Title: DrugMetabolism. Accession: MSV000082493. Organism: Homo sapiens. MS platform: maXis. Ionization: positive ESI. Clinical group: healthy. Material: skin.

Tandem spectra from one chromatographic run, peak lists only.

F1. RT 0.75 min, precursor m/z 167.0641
> 20 %: m/z 167.0641
5–20 %: m/z 84.9382; 84.9582; 125.9837; 152.0413; 159.0287
≤ 5 %: m/z 93.0676; 105.0320; 111.0735; 121.0717

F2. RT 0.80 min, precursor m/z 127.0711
> 20 %: m/z 127.0715
5–20 %: m/z 81.0250; 81.0665; 83.0438; 86.0235; 86.0595; 96.0394; 98.0578; 99.0754; 109.0605; 111.0097; 114.9991; 124.0310

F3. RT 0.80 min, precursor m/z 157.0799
> 20 %: m/z 157.0797
5–20 %: m/z 83.0464; 97.0223; 106.9862; 133.0297; 134.9819; 139.0487; 139.0704; 139.1070; 154.0258
≤ 5 %: m/z 141.0812

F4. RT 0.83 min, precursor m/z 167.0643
> 20 %: m/z 167.0633
5–20 %: m/z 109.0584; 120.0781; 125.0775; 125.9814; 141.0480; 146.0373; 163.0270

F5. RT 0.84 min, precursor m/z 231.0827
> 20 %: m/z 153.0915; 162.9657; 168.0892; 176.9654; 181.0215; 183.0624; 186.1498; 188.1186; 194.0851; 197.0094; 207.0580; 213.1482

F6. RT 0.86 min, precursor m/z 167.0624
> 20 %: m/z 167.0644
5–20 %: m/z 84.9544; 105.0355; 120.0751; 125.0655; 125.9807; 148.0741; 163.0263
≤ 5 %: m/z 162.0037

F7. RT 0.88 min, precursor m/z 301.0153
> 20 %: m/z 221.0552
5–20 %: m/z 114.0403; 157.0766; 185.0796; 186.0882; 222.0557; 223.0401
≤ 5 %: m/z 105.0284; 139.0697; 151.0339; 163.0679; 169.0454; 177.0164; 186.0329; 191.0186; 211.9687; 213.0440; 220.0455; 244.0380; 244.1080; 257.9896; 276.9937; 282.1384; 285.0654; 292.9472; 299.1213; 299.1518; 301.0135

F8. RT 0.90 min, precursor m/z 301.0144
> 20 %: m/z 186.0879; 221.0571; 223.0523
5–20 %: m/z 185.0772; 204.0309; 222.0589; 301.0156
≤ 5 %: m/z 111.0498; 147.1120; 151.0395; 151.0759; 157.0826; 162.0164; 164.0649; 168.0286; 187.0942; 195.0801; 201.0417; 201.0697; 212.0317; 219.0406; 235.1417; 254.1172; 257.2361; 281.1443; 299.0782; 299.1453

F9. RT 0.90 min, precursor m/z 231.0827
> 20 %: m/z 105.0292; 128.9472; 129.9582; 134.9247; 168.0071; 178.9996; 179.0725; 184.1244; 185.0808; 187.0218; 194.0475; 196.9395; 211.1283; 213.0411; 215.0169; 229.1564

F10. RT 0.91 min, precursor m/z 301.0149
> 20 %: m/z 186.0859; 221.0568
5–20 %: m/z 185.0823; 222.0576; 223.0536; 301.0118
≤ 5 %: m/z 204.0364; 224.0655; 282.9855; 299.1366; 299.1810

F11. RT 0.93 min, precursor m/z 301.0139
> 20 %: m/z 186.0880; 221.0567
5–20 %: m/z 185.0793; 222.0592; 223.0549; 301.0153
≤ 5 %: m/z 157.0857; 168.0484; 187.0901; 193.9947; 196.9485; 202.1096; 204.0322; 205.0315; 224.0412; 249.0794; 299.1390

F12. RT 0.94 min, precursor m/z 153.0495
> 20 %: m/z 153.0477
5–20 %: m/z 83.0409; 93.0282; 129.0284

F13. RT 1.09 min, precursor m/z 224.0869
> 20 %: m/z 125.0451; 136.9243; 153.0499; 155.0668; 176.0229; 177.9493; 184.9649; 193.1231; 197.0763; 197.1451; 200.9719; 202.0859; 205.1506; 206.0813; 207.0790; 207.1039; 220.9721

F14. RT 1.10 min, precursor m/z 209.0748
> 20 %: m/z 149.0566; 209.0766
5–20 %: m/z 105.0271
≤ 5 %: m/z 83.0444; 123.0402; 144.0786; 151.0953; 153.1289; 162.0870; 163.0864; 166.0735; 173.0836; 181.0396; 186.9702; 188.0659; 193.0453; 193.0885; 207.0688

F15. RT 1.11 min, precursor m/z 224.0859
> 20 %: m/z 91.0494; 109.0638; 112.0239; 121.0984; 139.0275; 141.9546; 146.0508; 162.0666; 173.0426; 176.0549; 179.1101; 181.0870; 195.0658; 195.9682; 201.0014; 203.0394; 206.0703; 207.0801; 208.0889; 224.0854

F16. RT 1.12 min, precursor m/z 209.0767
> 20 %: m/z 149.0556; 209.0739
5–20 %: m/z 105.0275; 107.0444; 111.0731; 125.0914; 131.0332; 167.0379; 174.0197; 186.9638; 190.0095; 191.1413; 196.0760; 207.0602

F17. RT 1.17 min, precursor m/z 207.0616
> 20 %: m/z 207.0604
5–20 %: m/z 81.0289; 83.0053; 105.0305; 111.0705; 126.0300; 148.9847; 171.0926; 178.9612; 193.0196; 195.0371; 203.0553
≤ 5 %: m/z 139.1065

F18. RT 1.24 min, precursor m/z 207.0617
> 20 %: m/z 207.0602
5–20 %: m/z 137.0413; 146.0341; 166.9521; 167.0105; 174.9837; 187.0538; 189.0672; 189.1087

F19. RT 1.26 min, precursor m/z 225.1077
> 20 %: m/z 206.0739; 225.1069
5–20 %: m/z 86.0843; 108.9518; 109.0708; 121.0555; 139.0359; 146.9521; 153.0828; 156.9383; 161.0537; 163.0058; 177.0328; 179.0506; 181.0323; 186.9443; 191.1367; 192.1015; 205.0295; 215.0163; 220.9060

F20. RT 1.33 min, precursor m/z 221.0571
> 20 %: m/z 186.0862; 221.0531
5–20 %: m/z 82.0011; 105.0302; 142.9348; 157.0823; 159.0772; 162.9318; 175.0269; 195.0575; 196.9153; 213.0759; 215.0212; 217.0797; 218.0646

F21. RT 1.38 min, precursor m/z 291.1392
> 20 %: m/z 291.1393
5–20 %: m/z 109.0982; 113.9609; 123.0720; 124.1172; 127.0696; 129.0884; 129.9569; 149.0527; 161.0617; 162.0599; 165.0537; 179.0622; 193.9298; 231.0829; 243.9934; 244.0767; 268.9622; 271.0792; 274.0889

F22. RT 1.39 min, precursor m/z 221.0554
> 20 %: m/z 186.0893; 221.0581
5–20 %: m/z 99.0389; 112.0240; 125.0539; 127.0720; 129.0227; 131.0806; 145.0008; 177.1009; 179.0679; 187.0985; 195.0466; 197.0917; 206.0454; 210.1032; 215.0229; 218.0704

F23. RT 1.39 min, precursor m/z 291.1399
> 20 %: m/z 291.1393
5–20 %: m/z 89.0538; 101.0876; 121.0627; 133.0244; 161.0520; 165.0580; 169.0893; 179.0717; 180.0733; 183.0950; 200.1078; 216.1166; 231.0590; 239.0895; 244.0836; 272.1620; 273.0971

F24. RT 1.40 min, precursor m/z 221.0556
> 20 %: m/z 186.0857; 204.0602; 221.0555
5–20 %: m/z 141.0521; 153.0862; 155.9734; 169.0446; 181.0034; 204.1347; 209.0594
≤ 5 %: m/z 105.0282; 131.0857; 164.0630; 169.0859; 178.9984; 187.0825; 205.0586

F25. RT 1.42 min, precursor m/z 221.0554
> 20 %: m/z 186.0893; 221.0544
5–20 %: m/z 123.0759; 131.0013; 159.0758; 185.0805; 211.1021; 214.0528; 216.9788

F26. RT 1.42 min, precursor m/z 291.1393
> 20 %: m/z 291.1385
5–20 %: m/z 143.1021; 145.9666; 179.0647; 181.0294; 217.0758; 234.0815; 241.0423; 254.1035; 263.0655; 277.0560
≤ 5 %: m/z 161.0597; 264.9441; 273.0866

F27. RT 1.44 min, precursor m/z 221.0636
> 20 %: m/z 151.0369; 185.0814; 186.0859
5–20 %: m/z 108.0634; 149.0612; 149.0990; 154.9308; 164.0680; 167.1036; 174.0474; 192.9630; 200.9985; 204.0626

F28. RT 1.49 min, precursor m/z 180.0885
> 20 %: m/z 171.0828; 180.0885
5–20 %: m/z 121.0691; 131.9370; 136.0400; 151.0680; 154.0833; 155.0310; 161.0549; 162.0710; 172.0781; 178.0547
≤ 5 %: m/z 105.0297; 135.0512; 143.1131; 144.1037; 145.0765; 159.0328; 167.0019; 167.9678; 170.0588

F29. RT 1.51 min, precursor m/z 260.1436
> 20 %: m/z 143.1019; 162.0732; 171.0831; 180.0885; 217.0760
5–20 %: m/z 85.0593; 105.0284; 107.0808; 125.0958; 135.0519; 144.9541; 155.0017; 156.0992; 157.0233; 172.0789; 173.0409; 177.0027; 181.0878; 185.0833; 198.1044; 199.0637; 201.0573; 217.0152; 226.1673; 233.0495; 241.0305; 243.0337; 245.0635

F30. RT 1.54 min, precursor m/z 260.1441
> 20 %: m/z 143.1022; 171.0837; 180.0881
5–20 %: m/z 83.0451; 125.0904; 127.1495; 132.0988; 135.0524; 143.0745; 160.9948; 162.0774; 167.0825; 170.1166; 173.0815; 173.9676; 179.0794; 183.0953; 199.0583; 201.1065; 224.1493; 244.1182
≤ 5 %: m/z 144.1079; 158.9704; 182.0205; 183.9775; 200.0692; 217.0627; 218.0940

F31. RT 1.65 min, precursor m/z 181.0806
> 20 %: m/z 97.0592; 112.9463; 113.9650; 124.0439; 130.9617; 141.9570; 142.0591; 155.0709; 158.0625; 159.9593; 165.0885; 166.0709; 171.0820
5–20 %: m/z 149.0025

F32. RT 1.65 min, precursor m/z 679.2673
> 20 %: m/z 337.1031; 365.1342; 366.1403
5–20 %: m/z 338.1087; 367.1384
≤ 5 %: m/z 149.0566; 164.8495; 169.0754; 183.1005; 283.0154; 326.1103; 339.1192; 355.0859; 385.1105; 420.9280; 427.0092; 440.3384; 440.9773; 460.9469; 474.0079; 500.0155; 509.0546; 533.5820; 615.9647; 622.0453; 631.2180; 665.2408

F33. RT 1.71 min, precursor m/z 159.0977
> 20 %: m/z 97.0603; 141.0871; 159.0968
5–20 %: m/z 85.0260; 95.0808; 98.9805; 106.9889; 114.9477; 116.9704; 123.0742; 124.9969; 135.9467; 142.0878
≤ 5 %: m/z 141.1734

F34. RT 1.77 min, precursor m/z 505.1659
> 20 %: m/z 505.1662
5–20 %: m/z 137.0548; 143.1060; 172.0998; 199.0522; 211.0934; 222.0126; 231.1088; 256.8840; 264.9806; 291.0470; 313.0750; 314.8667; 321.0445; 325.0178; 337.1116; 338.1045; 343.1074; 344.1185; 353.1785; 365.0290; 375.1210; 383.1050; 386.0970; 407.0911; 410.9187; 429.0449; 482.2851

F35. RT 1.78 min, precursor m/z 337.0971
> 20 %: m/z 181.0804
≤ 5 %: m/z 181.0508; 183.0987

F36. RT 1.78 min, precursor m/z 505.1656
> 20 %: m/z 505.1718
5–20 %: m/z 137.0167; 175.0040; 181.0471; 225.0718; 233.0887; 258.1338; 260.0610; 273.0651; 289.0459; 295.9526; 303.0769; 312.0746; 319.0194; 335.9614; 338.0964; 340.9731; 363.0190; 365.0417; 383.1031; 420.0635; 434.0445; 446.8108; 455.0494; 485.0934
≤ 5 %: m/z 336.1374; 337.0988; 446.1001

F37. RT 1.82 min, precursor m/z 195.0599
> 20 %: m/z 195.0611
5–20 %: m/z 95.0380; 107.0352; 107.0795; 125.0515; 131.0823; 135.0327; 141.0880; 154.0524; 170.9032; 172.9392; 177.0040; 177.0814; 191.0084
≤ 5 %: m/z 136.9262; 171.0280; 179.0645; 190.9793

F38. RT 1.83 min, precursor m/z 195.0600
> 20 %: m/z 195.0616
5–20 %: m/z 135.0452; 142.9667; 149.0490; 169.0881; 174.0584
≤ 5 %: m/z 105.0274; 123.0735; 129.0143; 136.0892; 154.9265; 170.9477; 173.0357; 176.9943; 188.9246; 193.0456

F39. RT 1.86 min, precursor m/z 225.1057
> 20 %: m/z 120.0487; 131.0660; 139.0355; 147.9728; 151.0696; 151.1099; 165.0477; 178.0683; 179.0815; 195.0880; 197.0636; 209.0634; 215.0251; 215.0507; 220.0917

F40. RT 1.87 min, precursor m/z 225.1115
> 20 %: m/z 81.0660; 95.0787; 105.0289; 136.9276; 141.9576; 147.0356; 149.0604; 161.9651; 169.0400; 173.1284; 184.9642; 192.0570; 197.0136; 200.9834; 206.0804; 207.0923

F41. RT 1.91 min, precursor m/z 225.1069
> 20 %: m/z 225.1083
5–20 %: m/z 83.0466; 139.1102; 154.9425; 157.0458; 162.9872; 165.0907; 191.0991
≤ 5 %: m/z 105.0253

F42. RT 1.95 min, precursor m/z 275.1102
> 20 %: m/z 275.1102
5–20 %: m/z 102.9649; 124.1145; 138.9982; 163.0255; 163.1121; 175.0719; 195.1434; 217.0944; 221.0186; 227.1555; 229.0307; 230.1456; 235.0872; 239.1308; 245.0374; 248.0147; 248.0389; 251.0848; 258.1653; 259.1093; 273.0808
≤ 5 %: m/z 201.1054; 239.1561

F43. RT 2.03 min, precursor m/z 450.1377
> 20 %: m/z 303.0878
5–20 %: m/z 137.0542; 147.0451; 148.0422; 148.0615; 149.0553; 151.0313; 181.0483; 182.0493; 193.0495; 205.0805; 206.0437; 233.0702; 235.0701; 237.0666; 239.0844; 253.1072; 261.0794; 265.0096; 271.1428; 289.0718; 290.0877; 291.0895; 304.0898; 304.1193; 305.0832; 321.9936; 448.2354

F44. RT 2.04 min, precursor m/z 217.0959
> 20 %: m/z 144.0774
5–20 %: m/z 99.0500; 101.0534; 105.0229; 127.0661; 128.0460; 132.9416; 143.0611; 155.0033; 160.9691; 169.0612; 171.0854; 174.9887; 176.0693; 177.0050; 181.0816; 182.0844; 183.0963; 192.0489; 193.0541; 215.0204
≤ 5 %: m/z 136.9837; 170.1508; 172.1003; 180.1100; 184.0995

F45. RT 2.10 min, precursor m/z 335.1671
> 20 %: m/z 335.1669
≤ 5 %: m/z 317.1121

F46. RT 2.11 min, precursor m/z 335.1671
> 20 %: m/z 335.1671
≤ 5 %: m/z 149.0563

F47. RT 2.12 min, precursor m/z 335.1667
> 20 %: m/z 335.1672
≤ 5 %: m/z 149.0534

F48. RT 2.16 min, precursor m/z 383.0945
> 20 %: m/z 223.0943; 383.0985
5–20 %: m/z 167.0763; 169.0500; 182.0816; 183.0988; 189.0411; 191.0667; 212.0896; 224.0909; 225.0848; 235.0136; 238.0231; 239.0483; 249.0266; 257.0793; 261.1078; 289.0175; 289.1462; 291.0359; 315.1268; 339.1235; 341.0498; 363.0542; 363.0838; 366.1162; 367.0749; 381.1844

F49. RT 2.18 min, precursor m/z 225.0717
> 20 %: m/z 225.0696
5–20 %: m/z 89.0544; 149.0983; 179.0833; 179.0996; 192.0366; 214.0917; 223.0972
≤ 5 %: m/z 79.0481; 91.0507; 99.0753; 105.0627; 119.0798; 147.1048; 151.0335; 161.0505; 162.0477; 162.0912; 163.0757; 165.0855; 180.0981; 189.1284; 195.0975; 202.0558; 203.0619; 207.0600; 207.1320; 209.1127

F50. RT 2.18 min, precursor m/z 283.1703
> 20 %: m/z 89.0540; 133.0826; 177.1094
5–20 %: m/z 90.0581; 107.0631; 131.0789; 134.0867; 155.0610; 178.1142; 180.0749; 181.0081; 182.0426; 184.0405; 195.1206; 196.0496; 201.9744; 207.1002; 217.0327; 221.1375; 222.0853; 223.0292; 239.1477; 239.1684; 249.0786; 265.1387; 265.1777; 279.0976; 281.1316

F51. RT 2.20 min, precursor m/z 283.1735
> 20 %: m/z 89.0531; 133.0828; 177.1096
5–20 %: m/z 91.0697; 134.0869; 178.1160; 189.0881; 195.1212; 239.1445; 265.1366; 281.1276
≤ 5 %: m/z 125.0543; 129.0818; 130.0830; 157.0857; 179.1017; 181.0156; 187.0537; 211.0898; 217.0369; 221.1362; 223.1033; 228.0788; 231.0986; 235.0452; 235.1015; 253.0868; 280.1864
